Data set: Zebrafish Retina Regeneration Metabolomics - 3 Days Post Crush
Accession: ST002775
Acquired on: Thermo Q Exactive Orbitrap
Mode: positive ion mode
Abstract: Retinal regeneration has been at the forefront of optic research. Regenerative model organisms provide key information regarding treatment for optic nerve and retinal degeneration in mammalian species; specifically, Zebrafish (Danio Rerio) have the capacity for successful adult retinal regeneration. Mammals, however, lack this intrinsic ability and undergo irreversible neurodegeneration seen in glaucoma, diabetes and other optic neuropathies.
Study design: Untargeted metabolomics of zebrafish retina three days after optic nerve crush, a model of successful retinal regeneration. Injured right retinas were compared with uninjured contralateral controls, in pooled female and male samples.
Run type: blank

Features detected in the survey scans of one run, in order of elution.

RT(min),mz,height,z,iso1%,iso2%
1.42,330.008,4.2e4,-,-,-
1.42,85.065,4.0e4,-,-,-
1.42,642.342,3.7e4,-,-,-
1.42,198.160,3.4e4,-,-,-
1.42,269.247,2.8e4,-,-,-
1.42,141.164,2.7e4,-,-,-
1.44,200.201,3.3e4,-,-,-
1.46,106.065,3.1e4,-,-,-
1.46,165.164,2.6e4,-,-,-
1.48,345.181,3.4e4,-,-,-
1.48,177.127,3.2e4,-,-,-
1.48,201.123,2.7e4,-,-,-
1.48,306.272,2.5e4,-,-,-
1.49,131.070,5.1e4,-,-,-
1.49,256.300,4.5e4,-,-,-
1.49,125.084,4.4e4,-,-,-
1.49,107.050,2.8e4,-,-,-
1.51,282.279,4.5e4,-,-,-
1.51,170.154,3.8e4,-,-,-
1.51,393.290,3.1e4,-,-,-
1.51,158.118,3.1e4,-,-,-
1.51,298.082,3.0e4,-,-,-
1.51,550.217,2.6e4,-,-,-
1.51,204.123,2.5e4,-,-,-
1.53,217.102,4.5e4,-,-,-
1.53,182.154,4.0e4,-,-,-
1.56,199.133,3.3e4,-,-,-
1.56,304.066,2.8e4,-,-,-
1.56,207.123,2.8e4,-,-,-
1.58,180.175,3.7e4,-,-,-
1.58,108.083,3.4e4,-,-,-
1.58,115.123,2.9e4,-,-,-
1.58,224.149,2.9e4,-,-,-
1.60,215.016,4.0e4,-,-,-
1.60,169.086,3.8e4,-,-,-
1.60,137.096,3.6e4,-,-,-
1.60,99.044,3.2e4,-,-,-
1.62,426.324,5.2e4,-,-,-
1.62,213.148,3.9e4,-,-,-
1.62,200.164,3.7e4,-,-,-
